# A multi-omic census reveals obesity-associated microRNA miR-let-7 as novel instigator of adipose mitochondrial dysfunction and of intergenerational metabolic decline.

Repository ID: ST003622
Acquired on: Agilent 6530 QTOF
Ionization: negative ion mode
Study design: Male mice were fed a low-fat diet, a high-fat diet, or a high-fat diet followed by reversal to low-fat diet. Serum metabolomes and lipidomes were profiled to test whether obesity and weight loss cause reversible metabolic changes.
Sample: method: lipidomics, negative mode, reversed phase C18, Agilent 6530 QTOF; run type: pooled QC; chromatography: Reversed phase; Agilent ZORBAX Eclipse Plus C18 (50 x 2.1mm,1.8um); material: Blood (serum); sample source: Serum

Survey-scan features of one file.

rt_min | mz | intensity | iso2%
13.95 | 223.140 | 2.5e3 | -
13.99 | 223.140 | 2.7e3 | -
14.03 | 197.049 | 2.4e3 | -
14.08 | 288.014 | 2.9e3 | -
14.09 | 305.163 | 2.9e3 | -
14.14 | 59.077 | 2.4e3 | -
14.17 | 288.026 | 2.6e3 | -
14.17 | 387.184 | 2.5e3 | -
14.21 | 223.140 | 2.8e3 | -
14.29 | 59.077 | 2.4e3 | -
14.31 | 288.009 | 2.8e3 | -
14.33 | 223.141 | 2.7e3 | -
14.35 | 288.013 | 2.6e3 | -
14.40 | 223.140 | 2.8e3 | -
14.41 | 305.163 | 2.9e3 | -
14.42 | 59.077 | 2.5e3 | -
